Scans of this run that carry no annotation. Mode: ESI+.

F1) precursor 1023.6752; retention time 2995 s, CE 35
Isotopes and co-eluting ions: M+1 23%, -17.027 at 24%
strong (>30%): 823.420 936.819 882.739 890.922 792.695
medium (5-30%): 814.370

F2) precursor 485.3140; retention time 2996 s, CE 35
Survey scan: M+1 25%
strong (>30%): 397.208 285.066
medium (5-30%): 197.038 466.995 309.207 313.132 182.885 299.142 383.162
weak (<5%): 266.741 215.245 291.256 273.073 359.225 415.118 468.073 211.211 443.700 391.394 427.200 279.175 243.104

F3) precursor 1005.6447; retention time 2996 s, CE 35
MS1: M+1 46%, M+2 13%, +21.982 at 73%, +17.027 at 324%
strong (>30%): 727.663 681.386 565.032 527.214 959.501 842.581 958.391 726.782 703.441 689.871
medium (5-30%): 343.189 791.369

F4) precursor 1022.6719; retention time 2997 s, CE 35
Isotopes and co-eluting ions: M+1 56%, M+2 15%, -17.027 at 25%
strong (>30%): 938.357 893.429 778.072
medium (5-30%): 740.128 890.810 892.095 931.147 771.335 959.544

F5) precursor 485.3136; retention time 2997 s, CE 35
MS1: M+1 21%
strong (>30%): 397.151 285.207 197.090
medium (5-30%): 379.051 313.180 299.197 383.334 467.215 369.269
weak (<5%): 309.362 183.052 290.966 268.109 187.225 376.804 210.948 265.280 201.216 273.333 365.198 476.275 184.143

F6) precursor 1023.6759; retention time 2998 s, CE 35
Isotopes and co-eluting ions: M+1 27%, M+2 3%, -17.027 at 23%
strong (>30%): 803.393 859.437 861.616 556.387 953.894 824.091 822.557
medium (5-30%): 592.118 701.491 960.742 738.176

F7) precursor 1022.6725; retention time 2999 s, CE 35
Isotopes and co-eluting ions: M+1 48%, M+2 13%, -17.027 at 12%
strong (>30%): 623.701 691.544 984.945 952.416
medium (5-30%): 995.655 561.321 887.586

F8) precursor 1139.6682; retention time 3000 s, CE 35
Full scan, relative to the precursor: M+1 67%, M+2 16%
strong (>30%): 1081.544 1121.594
weak (<5%): 1010.624 1053.541 1111.586 1082.531 914.558 1122.587 879.547

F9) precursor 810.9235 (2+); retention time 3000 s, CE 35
strong (>30%): 736.584 680.040
medium (5-30%): 788.068 1164.461 666.157 722.564 793.559 1221.556 1065.470 1165.523 737.465 727.644 680.993
weak (<5%): 1222.484 1066.480 994.397 792.771 788.924 801.663 671.546 308.201 995.415

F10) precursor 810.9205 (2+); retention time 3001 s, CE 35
strong (>30%): 736.297 736.976 680.033 788.133
medium (5-30%): 1164.496 722.625 665.998 1165.533 793.533 1065.451 1221.478 680.925 727.524 1222.578 1066.507 994.435 801.670 792.716
weak (<5%): 538.316 308.142 1166.509 995.492

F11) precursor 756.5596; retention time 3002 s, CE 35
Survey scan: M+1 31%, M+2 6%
strong (>30%): 615.547 478.311
medium (5-30%): 500.081 500.769 512.323 740.800 524.775 712.307 339.192 601.134 698.155 494.080 502.174 497.285
weak (<5%): 496.076 558.672 549.131 584.197 703.975 308.310 518.033 573.148

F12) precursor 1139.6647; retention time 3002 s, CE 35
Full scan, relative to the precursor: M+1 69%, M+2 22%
strong (>30%): 1081.546 1121.576
weak (<5%): 1082.597 1010.517 1053.562 1111.579 1122.613 914.413

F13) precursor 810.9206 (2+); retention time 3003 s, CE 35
strong (>30%): 736.541 680.047
medium (5-30%): 722.673 666.061 1164.540 788.461 737.424 787.823 793.152 1165.602 1221.510 1065.402 680.895
weak (<5%): 1222.519 793.999 994.399 727.684 1066.582 801.472 671.397 456.298 308.342

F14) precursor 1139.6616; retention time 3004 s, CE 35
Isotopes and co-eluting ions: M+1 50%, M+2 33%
strong (>30%): 1081.548 1121.599
weak (<5%): 1053.569 1010.621 1111.555 1082.573 914.438 1122.594

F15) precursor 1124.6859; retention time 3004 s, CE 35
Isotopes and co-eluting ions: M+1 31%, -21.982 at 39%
strong (>30%): 1066.612
medium (5-30%): 1106.746 1065.703 995.653 1106.094
weak (<5%): 1096.609 1038.657 1067.581 994.755 1062.570 864.542 899.628 863.813

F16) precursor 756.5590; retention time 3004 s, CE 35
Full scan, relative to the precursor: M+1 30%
strong (>30%): 615.555 500.500
medium (5-30%): 496.450 739.716 553.838 573.371 628.597 721.768 652.032 552.614 478.253 737.477 501.214 497.976 476.496 518.254 441.409 534.957 614.947 609.361 439.176 566.505

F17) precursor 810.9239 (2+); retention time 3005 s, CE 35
strong (>30%): 736.550 679.834
medium (5-30%): 680.531 788.133 1164.448 1165.510 737.385 665.787 666.433 722.390 793.257 723.131 1221.562 1065.498 1066.466
weak (<5%): 727.728 994.476 801.755 1222.678 788.989 728.555 1166.550

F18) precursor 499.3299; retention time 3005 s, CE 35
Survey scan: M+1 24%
strong (>30%): 397.222 196.950 299.091 411.264
medium (5-30%): 309.110 210.873 378.924 215.220 327.271
weak (<5%): 482.431 383.213 291.141 313.340 165.201 295.262 266.864 481.418 243.165 406.354 471.126 337.292 229.177

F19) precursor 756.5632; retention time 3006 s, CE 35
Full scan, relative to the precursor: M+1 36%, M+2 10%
strong (>30%): 615.447 496.142 478.529 500.166 738.430
medium (5-30%): 518.403 594.193 497.335 501.243 641.941 712.175 553.893 445.285 477.244 502.186 576.263 616.069 249.304 687.396
weak (<5%): 740.042 623.228 700.204

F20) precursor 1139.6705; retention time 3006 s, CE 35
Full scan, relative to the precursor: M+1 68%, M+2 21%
strong (>30%): 1081.541 1121.580
weak (<5%): 1010.491 1082.512 1111.590 1053.481 914.631 1122.546 1077.590

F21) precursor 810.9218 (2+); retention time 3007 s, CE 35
strong (>30%): 736.271 737.055 680.024 788.055
medium (5-30%): 1164.502 666.032 722.531 1165.554 1221.509 793.089 680.990 727.693 1065.388 801.567 1066.521 793.899 994.289 788.891 1222.520
weak (<5%): 723.445 666.821 308.200

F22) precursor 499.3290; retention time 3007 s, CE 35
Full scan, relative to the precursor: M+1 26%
strong (>30%): 397.155 299.148 196.956 411.197
medium (5-30%): 211.080 378.715 327.120 309.105 383.312 215.035 313.164 291.225
weak (<5%): 183.203 467.137 481.191 355.161 398.173 267.087 448.415 181.127 155.068 490.981

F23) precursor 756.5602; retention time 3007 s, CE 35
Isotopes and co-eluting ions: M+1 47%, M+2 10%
strong (>30%): 615.397 478.163
medium (5-30%): 500.323 496.113 440.660 710.102 237.240 338.044 563.110 519.505 740.141 573.503 738.605 578.004 499.582 583.857 317.204
weak (<5%): 445.139 720.672 502.343 739.461 345.167

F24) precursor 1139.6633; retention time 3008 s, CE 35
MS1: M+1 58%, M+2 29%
strong (>30%): 1081.591 1121.605
weak (<5%): 1053.580 1010.641 1111.520 1082.505 914.476 1122.662 879.461

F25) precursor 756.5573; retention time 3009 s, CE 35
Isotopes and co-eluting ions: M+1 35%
strong (>30%): 615.374 496.256 500.441
medium (5-30%): 257.188 619.357 656.500 377.747 275.180 546.068 501.418 738.764 285.126 497.447 602.440 292.904 363.167 349.901 498.213 733.149 666.285 502.967 579.596

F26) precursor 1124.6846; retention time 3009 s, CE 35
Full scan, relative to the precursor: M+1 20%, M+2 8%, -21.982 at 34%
strong (>30%): 1066.622 1065.839
medium (5-30%): 1106.634 995.596 1105.853
weak (<5%): 1096.640 1038.646 1067.671 864.495 994.654 899.488 949.647 1062.761 863.575 1037.679

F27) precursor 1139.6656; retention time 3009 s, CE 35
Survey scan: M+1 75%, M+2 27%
strong (>30%): 1081.527 1121.587
weak (<5%): 1082.673 1010.574 1111.569 1053.636 1122.490 914.467

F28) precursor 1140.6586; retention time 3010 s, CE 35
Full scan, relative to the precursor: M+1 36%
strong (>30%): 1081.583 1082.579 1121.582 1122.575
weak (<5%): 1010.503 1011.574 1111.663 1054.616 1053.653 1112.622 914.544 879.421

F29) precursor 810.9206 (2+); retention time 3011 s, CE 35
strong (>30%): 736.310 737.030 680.446 679.793
medium (5-30%): 788.079 1164.518 666.037 722.378 1065.499 793.093 1165.519 1221.571 794.061 994.420 727.777 723.194 801.639 1222.633 1066.466
weak (<5%): 789.056 728.400 456.220

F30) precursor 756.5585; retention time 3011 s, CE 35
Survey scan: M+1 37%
strong (>30%): 615.544 500.336
medium (5-30%): 573.400 601.757 483.560 667.471 501.154 317.376 738.188 478.351 362.810 496.273 369.413 598.093 497.422 684.686 328.054 475.546 663.404 710.326 659.164
weak (<5%): 630.537

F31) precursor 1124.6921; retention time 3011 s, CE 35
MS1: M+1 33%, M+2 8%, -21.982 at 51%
strong (>30%): 1066.588
medium (5-30%): 1106.614 1065.670 995.568
weak (<5%): 1096.616 1038.568 1105.796 1067.713 864.518 994.535 899.609 1062.649 949.648

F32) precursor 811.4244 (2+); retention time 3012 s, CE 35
strong (>30%): 736.942 680.278
medium (5-30%): 788.550 1165.518 666.388 681.120 723.079 1066.438 794.036 1222.568 1164.472
weak (<5%): 1065.418 1166.568 737.919 727.743 793.375 802.081 1221.664 728.474 995.476 994.382 671.677

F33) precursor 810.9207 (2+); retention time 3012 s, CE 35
strong (>30%): 736.558 680.034
medium (5-30%): 1164.507 788.098 722.546 665.988 737.361 1165.535 1221.465 1065.428 1222.477
weak (<5%): 1066.579 793.420 728.335 801.673 680.877 792.731 308.228 994.407 1166.653 788.995 456.138

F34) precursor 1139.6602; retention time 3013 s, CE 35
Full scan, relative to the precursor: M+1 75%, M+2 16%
strong (>30%): 1081.510 1121.529
weak (<5%): 1010.482 1082.540 1111.630 1053.540 1122.608 914.546

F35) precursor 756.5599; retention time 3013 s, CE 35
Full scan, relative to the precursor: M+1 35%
strong (>30%): 615.441 496.321 501.303 500.366 478.281
medium (5-30%): 738.247 251.230 545.215 471.964 573.596 427.375 317.216 710.568 288.724 712.458 589.989 479.222 577.479 518.287 627.963 741.354 648.261

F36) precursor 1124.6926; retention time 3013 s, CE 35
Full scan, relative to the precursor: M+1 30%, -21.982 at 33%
strong (>30%): 1066.592
medium (5-30%): 1106.619 1065.720 995.608 1105.703
weak (<5%): 1096.624 1038.718 1067.514 994.614 899.474 864.535 1062.615 1037.928 949.667

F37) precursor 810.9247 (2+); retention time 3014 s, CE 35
strong (>30%): 736.966 736.324 679.790 680.485 1164.489
medium (5-30%): 666.033 1165.477 722.539 787.839 793.522 788.595 1221.478 1065.388 994.407 727.697 1222.530 1066.432 728.371 792.850
weak (<5%): 308.285 421.219 555.045

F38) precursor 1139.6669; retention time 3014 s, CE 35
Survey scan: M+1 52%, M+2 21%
strong (>30%): 1081.551 1121.585
medium (5-30%): 1010.640
weak (<5%): 1053.555 1082.627 1111.597 914.411

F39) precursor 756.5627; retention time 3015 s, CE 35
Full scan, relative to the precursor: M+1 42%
strong (>30%): 615.488 504.437 500.413
medium (5-30%): 317.192 501.160 478.502 628.212 497.460 496.447 498.451 621.200 475.516 573.537 675.362 291.326 551.396 435.711 278.992 580.414 667.536 458.143 737.516

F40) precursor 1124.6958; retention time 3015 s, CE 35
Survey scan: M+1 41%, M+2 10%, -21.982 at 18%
strong (>30%): 1066.630
medium (5-30%): 1106.503 1065.817 995.568
weak (<5%): 1067.587 1038.812 1096.666 1062.672 864.585 899.608 994.471 1038.023 1107.578

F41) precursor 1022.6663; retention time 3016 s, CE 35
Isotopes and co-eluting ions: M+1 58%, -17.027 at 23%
strong (>30%): 807.986 964.612 758.356 691.196 1004.839 465.169 721.295
medium (5-30%): 423.377

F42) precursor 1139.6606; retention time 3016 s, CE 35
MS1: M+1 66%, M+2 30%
strong (>30%): 1081.544 1121.633
weak (<5%): 1010.526 1053.493 1111.544 1082.614 879.388 914.524

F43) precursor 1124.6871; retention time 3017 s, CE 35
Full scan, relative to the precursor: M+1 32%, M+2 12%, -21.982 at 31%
strong (>30%): 1066.600
medium (5-30%): 1106.793 1065.767 995.455 1106.162
weak (<5%): 1038.432 1067.601 1096.625 864.504 1062.650 1107.765 899.489

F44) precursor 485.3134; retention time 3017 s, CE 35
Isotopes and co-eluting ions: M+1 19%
strong (>30%): 397.203 285.145
medium (5-30%): 197.137 183.203 383.180 467.439 396.455 369.283 342.708 313.254
weak (<5%): 281.172 266.922 468.309 299.106 308.987 442.462 354.694 234.762 450.367 227.286 443.486 359.094

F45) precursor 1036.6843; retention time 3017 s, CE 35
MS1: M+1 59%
strong (>30%): 1018.649 400.314 858.137 610.104
medium (5-30%): 862.685 722.273 978.626 739.759 990.403 966.758 724.492

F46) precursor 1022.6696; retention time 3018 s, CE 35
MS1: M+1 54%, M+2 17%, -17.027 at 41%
strong (>30%): 890.184 649.795
medium (5-30%): 949.943 960.944 677.946 753.342 937.824 708.363 873.139 965.231 823.702 657.331
weak (<5%): 865.366

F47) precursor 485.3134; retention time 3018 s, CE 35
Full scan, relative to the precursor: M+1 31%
strong (>30%): 397.114 285.111
medium (5-30%): 197.034 183.186 467.278 309.180 468.124
weak (<5%): 313.262 382.975 369.220 379.077 442.131 299.090 241.289 242.931 327.206 308.380 331.115 357.031 428.744 397.770 466.243

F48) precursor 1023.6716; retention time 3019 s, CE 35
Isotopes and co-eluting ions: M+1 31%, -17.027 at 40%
strong (>30%): 799.464 590.382 891.124 705.346 977.887 566.358
medium (5-30%): 652.381 891.992

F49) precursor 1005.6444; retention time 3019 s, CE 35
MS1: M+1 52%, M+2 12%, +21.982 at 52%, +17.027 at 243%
strong (>30%): 699.277 748.489 649.280 669.225 659.482 425.062 987.028 987.728 688.448 363.775 780.204
medium (5-30%): 841.498 619.330 343.205 585.184

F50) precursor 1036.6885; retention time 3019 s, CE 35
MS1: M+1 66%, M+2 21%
strong (>30%): 595.471 1017.925 1018.731 869.688 579.644 578.827 417.151

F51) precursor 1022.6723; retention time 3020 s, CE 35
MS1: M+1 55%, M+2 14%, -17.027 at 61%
strong (>30%): 697.418 995.406 725.557 882.691 930.436 627.298 976.176
medium (5-30%): 741.576 778.368 753.406

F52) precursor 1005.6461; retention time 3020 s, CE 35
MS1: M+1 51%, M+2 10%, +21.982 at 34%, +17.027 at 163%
strong (>30%): 681.723 753.421 959.473 681.003 630.198 640.215 988.712
medium (5-30%): 945.076 771.270 633.129 973.208 987.571 942.590

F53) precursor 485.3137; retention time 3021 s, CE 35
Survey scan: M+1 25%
strong (>30%): 397.285 285.077 197.023
medium (5-30%): 183.197 396.666 467.034 309.004
weak (<5%): 468.214 215.138 379.008 313.097 382.967 243.069 369.202 267.021 239.106 283.227 449.219 355.057

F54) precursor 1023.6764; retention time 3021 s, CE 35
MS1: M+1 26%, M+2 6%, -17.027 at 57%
strong (>30%): 882.549 712.295 767.229 860.373 749.324 696.150
medium (5-30%): 608.707 707.553 410.896

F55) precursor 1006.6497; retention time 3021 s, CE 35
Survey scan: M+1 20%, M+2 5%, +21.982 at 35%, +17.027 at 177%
strong (>30%): 973.942 728.559 852.712 887.351 794.491 741.336 843.604 800.573 543.206 573.167
medium (5-30%): 626.329 970.374

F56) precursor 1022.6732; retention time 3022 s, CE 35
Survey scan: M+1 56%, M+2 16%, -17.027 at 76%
strong (>30%): 890.188 763.854
medium (5-30%): 778.238 853.581 590.398 799.678 864.584 863.458 706.233

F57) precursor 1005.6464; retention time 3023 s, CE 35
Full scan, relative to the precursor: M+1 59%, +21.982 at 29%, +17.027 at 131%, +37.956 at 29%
strong (>30%): 679.496 959.646 901.917 530.412 524.352 348.086 823.579
medium (5-30%): 890.380 619.330 697.303 767.229

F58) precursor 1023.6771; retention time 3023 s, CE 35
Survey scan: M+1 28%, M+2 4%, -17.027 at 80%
strong (>30%): 891.227 847.365 326.145 965.509 1000.955 935.335 659.121
medium (5-30%): 833.126 744.917 993.656

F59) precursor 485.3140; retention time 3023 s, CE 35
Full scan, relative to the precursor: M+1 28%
strong (>30%): 397.251 285.154 197.032
medium (5-30%): 183.063 309.066
weak (<5%): 215.237 467.159 383.473 243.200 303.318 463.498 195.767 359.180 443.456 330.920 252.786 313.127

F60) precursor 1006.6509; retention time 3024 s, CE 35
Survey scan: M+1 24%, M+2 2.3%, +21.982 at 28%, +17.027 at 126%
strong (>30%): 415.263 693.208 879.503 309.358 648.302

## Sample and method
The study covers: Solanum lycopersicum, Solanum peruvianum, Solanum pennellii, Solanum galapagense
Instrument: LTQ-FT (Thermo Fisher Scientific)
Sample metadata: organism: Solanum pennellii; tissue: fruit; cultivar: LA0716
Data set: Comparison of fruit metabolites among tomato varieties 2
